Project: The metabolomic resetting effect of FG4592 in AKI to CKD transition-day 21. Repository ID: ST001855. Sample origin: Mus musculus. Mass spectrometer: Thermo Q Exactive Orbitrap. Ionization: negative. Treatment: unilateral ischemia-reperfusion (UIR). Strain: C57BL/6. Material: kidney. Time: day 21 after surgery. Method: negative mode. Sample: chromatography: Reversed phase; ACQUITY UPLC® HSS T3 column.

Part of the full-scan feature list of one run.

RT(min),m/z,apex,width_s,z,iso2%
5.47,869.660,3.6e4,8,2,-
5.47,238.913,3.2e4,6,-,-
5.47,150.041,2.9e4,10,-,-
5.47,191.019,2.7e4,10,-,-
5.47,741.647,2.7e4,2,-,-
5.48,147.044,4.2e5,3,1,-
5.48,729.644,1.2e5,4,2,-
5.48,421.091,5.8e4,4,2,-
5.48,308.099,5.7e4,7,-,-
5.48,843.189,4.5e4,4,1,-
5.48,100.932,4.0e4,6,-,-
5.48,740.634,3.0e4,3,2,-
5.48,897.161,3.0e4,4,-,-
5.48,865.657,4.0e4,2,-,-
5.49,90.026,1.1e5,282,-,-
5.49,745.642,5.1e4,3,-,-
5.49,417.086,4.0e4,3,-,-
5.49,367.030,4.2e4,3,-,-
5.49,319.991,3.7e4,5,-,-
5.49,730.645,3.2e4,5,-,-
5.50,346.064,3.3e4,2,-,-
5.50,284.066,2.9e4,3,-,-
5.50,232.119,2.5e4,11,-,-
5.50,134.893,6.4e5,2,-,-
5.50,124.039,3.1e5,4,-,-
5.50,416.585,1.3e5,3,-,-
5.50,834.177,4.5e4,4,1,-
5.50,401.005,2.6e4,2,-,-
5.51,174.022,3.8e4,11,-,-
5.51,611.138,3.0e4,3,-,-
5.52,364.089,5.4e4,6,-,-
5.52,347.099,1.3e5,3,1,-
5.52,337.070,9.4e4,7,-,-
5.52,339.067,3.4e4,7,-,-
5.53,300.182,9.2e4,4,-,-
5.53,881.667,4.4e4,7,2,-
5.53,358.151,2.8e4,4,-,-
5.54,158.081,6.7e5,13,1,-
5.54,232.028,1.8e5,8,1,-
5.54,263.098,7.0e4,13,-,-
5.54,263.023,5.5e4,9,-,-
5.54,568.608,8.7e4,7,2,-
5.54,877.160,3.6e4,5,2,-
5.54,281.108,3.5e4,12,-,-
5.55,176.057,5.1e4,6,-,-
5.55,264.001,4.6e4,4,-,-
5.56,725.138,8.9e4,5,2,-
5.56,720.632,5.6e4,3,2,-
5.56,589.626,4.7e4,3,2,-
5.56,740.635,3.8e4,2,2,-
5.56,152.045,2.7e4,20,-,-
5.57,577.620,1.0e5,3,2,-
5.57,441.094,8.3e4,3,2,-
5.57,593.117,7.5e4,3,2,-
5.57,588.612,1.1e5,3,2,-
5.57,293.055,5.0e4,3,-,-
5.57,209.045,5.0e4,5,-,-
5.57,96.959,2.7e4,14,-,-
5.57,177.030,2.5e4,17,-,-
5.58,436.173,6.3e4,10,1,-
5.58,257.078,6.3e4,9,-,-
5.58,199.006,3.8e4,6,-,-
5.58,202.054,3.7e4,9,-,-
5.58,741.649,3.5e4,3,2,-
5.58,843.188,3.2e4,4,-,-
5.58,341.085,2.5e4,3,-,-
5.59,87.007,4.3e5,17,-,-
5.59,137.023,2.4e5,6,-,-
5.59,573.114,1.3e5,7,2,-
5.59,585.120,6.9e4,4,2,-
5.59,572.116,4.7e4,3,-,-
5.59,272.959,3.1e4,16,-,-
5.60,737.144,4.0e4,5,2,-
5.60,874.183,3.4e4,3,1,-
5.60,261.008,2.9e4,6,-,-
5.61,436.588,1.1e5,4,2,-
5.61,867.200,4.4e4,4,1,-
5.61,433.096,3.1e4,3,-,-
5.62,204.030,9.1e4,10,-,-
5.63,116.070,3.9e5,15,-,-
5.63,233.012,6.0e4,6,-,-
5.63,222.077,3.1e4,7,-,-
5.64,292.120,3.7e4,9,-,-
5.64,215.876,2.7e4,13,-,-
5.64,967.885,2.6e4,5,2,-
5.65,295.130,3.4e4,4,-,-
5.65,233.103,2.7e4,9,-,-
5.66,244.028,1.8e5,6,-,-
5.67,137.023,2.6e5,7,-,-
5.67,256.919,2.8e4,11,-,-
5.68,210.026,1.3e5,6,-,-
5.68,192.911,6.9e4,28,-,-
5.68,732.638,5.2e4,3,2,-
5.68,176.057,5.1e4,12,-,-
5.68,281.089,2.6e4,6,-,-
5.69,585.120,7.9e4,3,2,-
5.69,168.835,2.7e4,15,-,-
5.69,235.953,3.6e4,12,-,-
5.69,332.126,3.4e4,6,-,-
5.71,129.054,6.3e5,5,1,-
5.71,411.128,5.2e4,5,-,-
5.71,400.198,4.5e4,6,-,-
5.71,146.937,2.9e4,27,-,-
5.71,134.864,2.5e4,15,-,-
5.72,116.927,6.5e5,5,-,-
5.72,296.100,1.4e5,9,-,-
5.72,580.614,1.4e5,3,2,-
5.72,204.981,6.0e4,7,-,-
5.73,576.108,9.4e4,3,2,-
5.73,236.093,6.1e4,6,-,-
5.74,326.125,2.6e5,5,1,-
5.75,241.083,4.8e5,6,1,-
5.75,304.079,2.3e5,5,1,-
5.75,118.050,1.7e5,6,-,-
5.75,325.045,1.0e5,5,-,-
5.75,192.928,8.3e4,140,-,-
5.75,190.050,4.4e4,7,-,-
5.75,327.042,3.8e4,5,-,-
5.75,175.959,3.6e4,118,-,-
5.76,277.060,7.1e5,6,1,36
5.76,287.089,5.4e5,6,1,-
5.76,137.023,2.6e5,6,-,-
5.76,149.993,2.5e5,18,-,-
5.76,125.034,2.1e5,126,-,-
5.76,267.074,1.2e5,6,-,-
5.76,420.142,4.3e4,3,-,-
5.76,248.096,3.8e4,6,-,-
5.76,341.008,2.9e4,5,-,-
5.78,134.060,3.0e5,3,1,-
5.78,208.065,5.8e4,4,-,-
5.78,595.143,3.8e4,5,-,-
5.79,428.590,9.3e4,3,2,-
5.79,858.188,5.9e4,4,-,-
5.79,783.851,2.9e4,6,2,-
5.80,445.148,2.7e5,4,1,-
5.80,277.977,1.9e5,5,-,-
5.80,131.034,1.8e5,24,-,-
5.80,292.032,4.0e4,2,-,-
5.80,92.673,3.8e4,3,-,-
5.80,84.950,3.7e4,21,-,-
5.80,232.028,3.4e4,5,-,-
5.80,148.039,3.2e4,6,-,-
5.80,202.995,3.1e4,4,-,-
5.80,180.054,3.0e4,5,-,-
5.80,175.984,2.7e4,6,-,-
5.80,246.038,2.6e4,5,-,-
5.81,329.086,6.7e5,4,1,-
5.81,87.007,4.4e5,5,-,-
5.81,541.173,3.8e5,3,1,-
5.81,366.015,3.2e5,4,1,9
5.81,349.012,2.7e5,5,1,-
5.81,350.051,1.6e5,4,-,-
5.81,393.003,1.6e5,5,1,-
5.81,540.177,9.6e4,3,-,-
5.81,218.996,6.6e4,5,-,-
5.81,180.033,6.5e4,10,-,-
5.81,148.918,3.5e4,103,-,-
5.81,303.064,3.0e4,3,-,-
5.81,187.051,2.7e4,39,-,-
5.83,134.893,6.5e5,9,-,-
5.83,279.996,1.4e5,5,-,-
5.83,82.953,8.6e4,23,-,-
5.83,563.153,5.7e4,4,-,-
5.83,288.937,5.1e4,24,-,-
5.83,352.048,5.0e4,4,-,-
5.83,440.124,3.2e4,4,-,-
5.83,112.984,5.0e5,2,-,-
5.83,424.085,9.6e4,3,2,-
5.83,308.078,9.0e4,6,-,-
5.83,284.089,4.0e4,4,-,-
5.83,849.176,3.5e4,3,-,-
5.83,253.072,2.7e4,3,-,-
5.84,138.055,2.2e5,7,1,-
5.84,396.127,2.2e5,4,1,11
5.84,296.114,5.0e4,5,-,-
5.84,592.045,3.1e4,3,-,-
5.84,224.022,2.7e4,4,-,-
5.84,590.048,2.6e4,3,-,-
5.85,116.034,2.1e5,8,1,-
5.86,233.012,1.4e5,5,-,-
5.86,222.026,2.2e5,5,1,-
5.87,126.030,1.1e5,24,-,-
5.87,554.142,9.1e4,3,1,-
5.87,307.124,3.1e4,9,-,-
5.87,181.991,4.3e4,4,-,-
5.87,152.045,2.7e4,10,-,-
5.87,182.009,2.6e4,4,-,-
5.88,130.050,2.1e5,63,-,-
5.88,131.034,1.9e5,6,-,-
5.89,186.113,6.8e5,6,1,-
5.89,112.984,4.7e5,3,-,-
5.89,122.023,4.6e5,5,-,-
5.89,117.018,2.8e5,23,-,-
5.90,130.982,1.9e5,76,-,-
5.90,260.151,1.3e5,4,-,-
5.90,278.115,2.9e4,3,-,-
5.90,249.008,9.2e4,5,-,-
5.90,390.937,4.4e4,5,-,-
5.90,194.923,3.3e4,114,-,-
5.90,388.947,2.7e4,5,-,-
5.92,358.927,8.2e4,5,-,-
5.92,362.921,6.3e4,4,-,-
5.92,426.870,5.9e4,5,-,-
5.92,498.913,5.8e4,5,-,-
5.92,449.863,3.5e4,4,-,-
5.92,290.968,2.9e4,5,-,-
5.92,150.041,2.6e4,3,-,-
5.92,648.905,4.3e5,3,1,78
5.92,286.974,3.2e5,5,1,64
5.92,385.946,2.9e5,5,1,91
5.92,137.023,2.4e5,3,-,-
5.92,422.876,1.8e5,5,1,102
5.92,408.909,1.4e5,5,-,-
5.92,360.924,1.2e5,5,-,-
5.92,249.063,4.6e4,4,-,-
5.92,239.997,4.3e4,4,-,-
5.92,392.935,3.5e4,5,-,-
5.92,324.927,3.0e4,5,-,-
5.92,324.967,3.0e4,5,-,-
5.92,451.860,2.9e4,5,-,-
5.92,586.267,2.9e4,3,-,-
5.93,646.908,2.2e5,3,1,-
5.93,405.873,1.6e5,5,1,99
5.93,652.900,1.3e5,4,1,39
5.93,220.061,1.1e5,4,-,-
5.93,389.940,8.8e4,5,-,-
5.93,221.093,4.5e4,5,-,-
5.94,406.912,1.2e5,5,-,-
5.94,410.906,7.6e4,5,-,-
5.94,496.916,5.9e4,5,-,-
5.94,202.017,8.1e4,4,-,-
5.94,409.867,5.9e4,5,-,-
5.94,214.108,3.4e4,7,-,-
5.94,156.936,2.6e4,7,-,-
5.95,134.893,6.2e5,4,-,-
5.95,149.993,3.4e5,11,-,-
5.95,495.120,1.1e5,4,1,-
5.95,241.119,9.4e4,4,-,-
5.95,348.087,5.1e4,4,-,-
5.96,172.097,2.3e5,7,1,-
5.96,292.120,5.1e4,5,-,-
5.97,545.130,8.6e4,4,1,-
5.97,296.100,4.5e4,4,-,-
5.97,194.909,2.8e4,6,-,-
5.98,363.167,3.3e4,7,-,-
5.99,610.610,9.9e4,4,2,-
5.99,164.034,9.1e4,38,-,-
6.00,188.035,3.3e5,4,1,-
6.01,144.044,2.6e5,7,-,-
6.01,233.012,1.6e5,4,-,-
6.01,324.073,4.0e4,3,-,-
6.01,134.864,5.6e4,6,-,-
6.01,172.829,4.9e4,8,-,-
6.01,136.862,3.5e4,5,-,-
6.02,252.088,1.0e5,4,-,-
6.02,132.867,9.8e4,5,-,-
6.03,170.832,7.3e4,19,-,-
6.03,226.966,3.8e4,45,-,-
6.03,453.149,2.7e4,3,-,-
6.04,116.070,4.4e5,22,-,-
6.04,149.993,4.0e5,6,-,-
6.04,137.023,2.7e5,8,-,-
6.04,117.018,2.4e5,8,-,-
6.04,190.928,4.0e4,156,-,-
6.04,222.077,3.6e4,5,-,-
6.05,116.034,2.1e5,25,-,-
6.05,271.076,1.1e5,4,1,-
6.05,243.124,2.6e4,20,-,-
6.06,204.124,9.9e4,4,-,-
6.06,168.835,4.7e4,18,-,-
6.06,240.101,3.4e4,3,-,-
6.06,247.028,2.9e4,4,-,-
6.06,293.115,2.6e4,4,-,-
6.08,201.113,1.6e5,9,1,-
6.08,784.152,4.1e5,3,1,8
6.08,153.022,1.1e5,5,-,-
6.08,261.008,7.6e4,4,-,-
6.08,146.922,7.6e4,145,-,-
6.08,215.876,3.2e4,17,-,-
6.09,273.891,1.3e5,29,-,-
6.10,143.914,4.0e5,45,-,-
6.10,217.017,1.6e5,4,1,-
6.10,152.045,2.9e4,8,-,-
6.10,150.041,2.5e4,9,-,-
6.11,112.984,5.0e5,15,-,-
6.11,87.007,5.0e5,25,-,-
6.11,137.023,2.7e5,6,-,-
6.11,118.050,2.0e5,22,-,-
6.11,208.061,1.5e5,5,-,-
6.11,261.088,2.8e4,19,-,-
6.12,310.116,8.7e4,4,-,-
6.12,424.123,2.4e5,4,1,7
6.13,116.927,5.8e5,3,-,-
6.13,227.140,6.1e4,21,-,-
6.15,134.893,6.3e5,4,-,-
6.15,149.993,4.4e5,7,-,-
6.15,109.028,3.5e4,17,-,-
6.15,229.155,3.4e4,5,-,-
6.15,184.097,4.8e4,5,-,-
6.15,272.959,3.1e4,26,-,-
6.16,118.050,1.7e5,9,-,-
6.18,143.914,4.0e5,12,-,-
6.19,170.081,2.2e5,4,1,-
6.19,273.884,4.0e4,16,-,-
6.20,253.119,9.7e4,3,1,-
6.20,90.932,3.8e4,83,-,-
6.21,319.140,1.2e5,3,1,-
6.21,255.881,5.1e4,53,-,-
6.22,116.070,4.4e5,14,-,-
6.22,131.034,1.9e5,16,-,-
6.22,256.920,2.7e4,15,-,-
6.23,488.005,3.0e4,6,-,-
6.24,116.927,6.7e5,8,-,-
6.24,213.879,7.4e4,21,-,-
6.24,441.999,3.2e4,5,-,-
6.25,134.893,6.5e5,7,-,-
6.25,149.993,4.4e5,10,-,-
6.25,421.184,4.0e4,3,-,-
6.25,272.060,2.8e4,3,-,-
6.26,126.030,9.9e4,4,-,-
6.26,252.037,4.6e4,4,-,-
6.27,134.046,4.3e5,5,-,-
6.27,137.023,3.1e5,11,-,-
6.28,247.028,7.9e4,3,-,-
6.28,274.040,3.3e4,4,-,-
6.28,254.104,3.2e4,4,-,-
6.29,124.039,3.3e5,55,-,-
6.29,443.168,2.4e5,3,1,-
6.29,131.034,1.9e5,4,-,-
6.29,333.041,5.8e4,4,-,-
6.29,394.162,3.8e4,3,-,-
6.29,212.092,2.5e4,7,-,-
6.29,271.071,1.7e5,4,-,-
6.29,195.050,1.6e5,5,-,-
6.29,116.049,1.1e5,3,-,-
6.29,250.072,1.0e5,4,-,-
6.29,429.155,9.3e4,3,1,-
6.29,317.063,9.0e4,5,1,-
6.29,407.173,8.9e4,3,-,-
6.29,303.008,7.5e4,3,-,-
6.29,142.065,6.6e4,3,-,-
6.29,633.233,4.4e4,3,-,-
6.29,377.086,3.7e4,4,-,-
6.29,269.015,3.6e4,4,-,-
6.29,188.056,3.5e4,7,-,-
6.29,272.998,3.0e4,2,-,-
6.29,243.135,3.0e4,5,-,-
6.29,343.935,2.8e4,3,-,-
6.29,404.105,2.8e4,4,-,-
6.29,491.126,2.8e4,3,-,-
6.30,134.046,4.3e5,5,-,-
6.30,265.104,1.1e5,3,-,-
6.30,302.034,1.1e5,4,-,-
6.30,259.018,1.1e5,3,-,-
6.30,238.085,8.7e4,3,-,-
6.30,249.088,5.4e4,4,-,-
6.30,204.079,5.0e4,3,-,-
6.30,261.041,5.0e4,3,-,-
6.30,351.014,4.4e4,4,-,-
6.30,158.118,4.2e4,3,-,-
6.30,240.082,3.6e4,3,-,-
6.30,341.938,3.4e4,3,-,-
6.30,238.913,2.7e4,26,-,-
6.31,112.984,5.0e5,9,-,-
6.31,405.225,1.1e5,2,-,-
6.31,175.024,8.1e4,6,-,-
6.31,475.148,4.9e4,3,1,-
6.31,376.074,4.4e4,4,-,-
6.31,179.045,3.0e4,4,-,-
6.31,395.183,2.6e4,2,-,-
6.32,134.893,6.1e5,3,-,-
6.32,184.097,1.5e5,4,1,-
6.32,150.997,2.7e4,47,-,-
6.33,323.089,4.6e4,3,-,-
6.33,365.136,4.2e4,4,-,-
6.34,291.992,9.5e4,4,-,-
6.34,366.032,3.1e4,4,-,-
6.34,195.913,2.9e4,8,-,-
6.34,260.054,2.8e4,3,-,-
6.36,228.124,4.1e4,4,-,-
6.36,217.017,3.5e4,4,-,-
6.36,457.184,3.1e4,3,-,-
6.37,409.082,7.5e4,3,1,-
6.37,845.888,3.4e4,6,2,-
6.37,187.905,3.2e4,60,-,-
6.37,228.033,2.5e4,4,-,-
6.37,288.937,3.5e4,6,-,-
6.37,226.966,3.5e4,5,-,-
6.40,158.977,7.0e5,5,-,-
6.42,283.083,3.4e4,3,-,-
6.42,171.011,3.2e4,5,-,-
6.42,171.946,3.5e5,209,-,-
6.43,122.023,5.2e5,109,-,-
6.43,112.984,5.1e5,10,-,-
6.43,116.070,4.6e5,8,-,-
6.43,149.993,3.7e5,9,-,-
6.43,137.023,2.8e5,6,-,-
6.43,117.018,2.7e5,16,-,-
6.43,329.031,1.8e5,4,-,-
6.43,296.100,6.0e4,8,-,-
